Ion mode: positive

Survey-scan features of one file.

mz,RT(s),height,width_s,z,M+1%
468.439,898,1.8e2,5,-,-
336.318,900,1.8e2,14,-,-
677.169,901,2.3e2,11,-,-
454.403,901,2.2e2,6,-,-
761.459,901,1.7e2,18,1,54
1241.485,902,9.1e2,10,1,73
482.445,902,2.1e2,4,-,-
354.327,902,2.2e2,15,-,-
653.239,903,2.0e2,11,-,-
796.490,903,9.2e2,10,-,-
508.474,903,1.7e2,7,-,-
643.234,903,1.7e2,12,-,-
520.471,904,2.0e2,18,1,51
623.260,904,7.5e2,12,1,26
621.239,905,6.6e3,11,-,-
308.289,905,2.3e2,14,1,25
622.256,906,3.0e3,12,-,-
620.241,906,1.8e3,12,-,-
506.459,906,2.1e2,10,-,-
478.424,906,1.7e2,96,-,-
797.495,907,4.3e2,11,1,39
583.419,907,2.3e2,9,-,-
801.446,907,1.8e2,10,1,58
1240.480,907,2.2e2,10,-,-
745.462,908,2.4e2,11,-,-
466.423,909,2.0e2,10,-,-
468.431,911,2.2e2,13,-,-
480.439,913,2.3e2,87,-,-
669.269,913,6.4e2,9,1,42
111.015,915,9.2e2,128,-,-
139.988,915,3.0e2,56,-,-
494.456,915,2.8e2,74,-,-
593.256,916,7.0e2,10,1,41
778.481,916,1.9e2,9,1,55
761.456,916,1.8e2,7,-,-
796.491,918,3.2e2,8,1,52
141.982,918,1.9e2,19,-,-
100.508,919,3.1e2,45,-,-
466.421,919,1.8e2,29,-,-
112.015,920,5.4e2,56,-,-
492.440,921,2.0e2,72,-,-
810.506,923,3.3e2,8,1,49
111.521,923,2.0e2,52,-,-
518.454,923,1.9e2,81,-,-
512.500,923,1.8e2,17,-,-
482.451,924,2.6e2,12,1,46
468.437,925,1.8e2,16,-,-
334.302,928,2.1e2,9,-,-
184.985,929,2.8e2,74,-,-
506.455,935,2.5e2,65,-,-
496.468,936,3.0e2,57,-,-
588.532,937,1.7e2,5,1,61
522.485,938,3.5e2,91,-,-
534.485,938,3.1e2,81,-,-
540.526,938,1.9e2,6,-,-
524.499,939,3.3e2,81,-,-
549.500,939,1.8e2,47,-,-
668.264,942,2.2e2,8,-,-
512.502,942,2.1e2,20,-,-
669.268,943,9.2e2,7,1,44
510.484,943,3.1e2,64,-,-
606.571,944,1.8e2,19,-,-
572.466,944,2.3e2,4,-,-
537.497,944,1.9e2,67,-,-
508.470,945,3.1e2,75,1,49
523.486,945,1.8e2,27,-,-
520.470,945,2.9e2,71,-,-
536.500,946,3.6e2,91,-,-
395.210,946,3.4e2,9,-,-
550.515,946,3.8e2,80,-,-
932.594,946,2.7e2,16,1,58
548.500,947,3.3e2,74,-,-
532.469,947,2.2e2,55,-,-
512.500,947,1.9e2,48,-,-
535.479,947,1.7e2,6,-,-
397.206,948,1.8e2,9,-,-
560.499,948,2.4e2,71,-,-
562.514,949,3.3e2,88,-,-
538.515,949,3.4e2,75,-,-
546.485,949,2.3e2,62,-,-
518.449,949,1.7e2,5,-,-
482.434,950,2.9e2,3,-,-
574.513,950,2.5e2,70,-,-
551.516,950,2.1e2,41,-,-
526.515,950,2.1e2,44,-,-
576.529,951,3.1e2,60,1,59
532.464,951,2.3e2,28,-,-
498.486,951,1.8e2,74,-,-
824.522,951,4.1e2,6,1,54
537.503,951,1.8e2,5,-,-
588.529,952,2.2e2,27,-,-
564.529,952,3.6e2,92,-,-
563.512,952,1.9e2,47,-,-
492.437,953,1.7e2,37,-,-
592.557,953,2.7e2,35,-,-
380.201,953,2.5e2,7,-,-
454.388,953,2.0e2,7,-,-
553.532,953,1.8e2,24,-,-
535.482,953,1.7e2,14,-,-
531.400,954,3.2e2,10,-,-
570.457,955,2.5e2,43,-,-
552.529,955,3.4e2,92,-,-
568.551,955,1.8e2,6,-,-
285.293,956,3.0e2,8,-,-
523.482,956,1.8e2,11,-,-
284.286,957,1.0e3,8,-,-
565.530,957,2.0e2,34,-,-
466.417,957,1.7e2,10,-,-
580.562,958,2.5e2,5,-,-
623.267,959,3.1e2,6,1,43
482.429,959,2.6e2,4,-,-
594.573,959,2.3e2,35,1,44
622.599,959,2.0e2,44,-,-
593.556,959,1.7e2,24,-,-
578.545,959,3.1e2,40,1,56
622.257,959,1.7e2,7,-,-
590.544,960,2.7e2,62,-,-
310.280,960,2.2e3,6,-,-
540.530,960,2.6e2,53,1,37
311.304,961,1.5e3,8,1,19
310.728,961,7.8e2,6,-,-
310.813,961,7.0e2,5,-,-
619.590,961,4.6e2,7,-,-
620.592,961,3.2e2,12,-,-
614.501,961,2.8e2,12,-,-
496.466,961,2.3e2,16,-,-
293.278,961,3.5e2,7,1,23
310.578,961,2.5e2,5,-,-
572.460,962,2.4e2,3,-,-
616.557,963,1.8e2,20,-,-
577.529,963,1.7e2,13,-,-
566.544,966,3.1e2,90,1,47
618.573,966,2.0e2,24,-,-
580.557,966,2.6e2,48,-,-
526.416,967,1.8e2,43,1,54
602.541,967,2.0e2,72,-,-
570.452,968,2.3e2,16,1,54
588.524,968,2.0e2,19,-,-
554.542,968,2.4e2,57,1,40
337.322,970,4.9e2,6,-,-
579.538,970,1.7e2,10,-,-
336.313,970,1.4e3,6,-,-
319.292,970,3.5e2,7,1,29
594.571,970,2.3e2,33,-,-
578.542,971,3.0e2,102,-,-
716.538,971,1.9e2,11,-,-
568.558,972,2.2e2,47,1,40
614.497,972,2.5e2,11,-,-
616.554,974,1.7e2,6,-,-
580.562,974,2.6e2,9,1,55
628.178,976,2.0e2,4,1,55
608.586,977,2.0e2,42,-,-
600.499,978,1.8e2,8,-,-
607.245,979,7.8e3,3,-,-
608.277,979,5.0e3,6,1,23
639.262,979,4.7e2,5,1,53
629.253,979,3.6e2,5,-,-
1213.528,979,1.9e3,4,1,72
606.263,979,1.8e3,7,-,-
655.256,979,5.0e2,5,1,47
1212.521,979,4.7e2,5,-,-
623.265,979,1.9e2,6,1,44
144.982,979,1.8e2,99,-,-
640.263,980,2.3e2,5,-,-
607.575,980,2.2e2,11,-,-
482.426,980,2.0e2,5,-,-
468.402,980,1.8e2,5,-,-
606.574,981,2.5e2,36,-,-
876.628,982,1.8e2,7,1,55
582.574,984,1.7e2,11,-,-
580.558,985,2.5e2,35,-,-
832.605,985,2.4e2,9,1,53
482.420,985,2.2e2,5,-,-
526.414,985,1.8e2,21,-,-
788.581,987,3.0e2,9,-,-
608.585,987,1.8e2,4,-,-
744.558,988,3.8e2,8,1,48
700.536,989,4.3e2,8,1,52
632.585,991,1.8e2,52,-,-
656.514,992,4.6e2,6,1,53
324.319,992,2.0e2,6,1,32
101.069,994,4.4e2,136,-,-
612.485,994,4.3e2,6,1,45
612.491,994,4.4e2,6,1,44
468.397,994,1.8e2,11,-,-
624.180,995,2.1e2,9,1,63
573.438,995,1.9e2,5,-,-
610.164,995,1.4e3,9,1,58
524.460,996,4.4e2,5,-,-
570.452,996,2.4e2,23,-,-
568.463,996,3.9e2,7,1,46
529.405,996,2.0e2,28,-,-
482.417,997,2.1e2,13,-,-
480.421,998,2.4e2,11,-,-
485.368,998,2.1e2,12,1,42
525.458,998,1.9e2,4,-,-
538.496,998,2.6e2,3,-,-
608.580,998,1.9e2,11,-,-
441.349,999,1.7e2,9,-,-
622.597,999,1.7e2,15,-,-
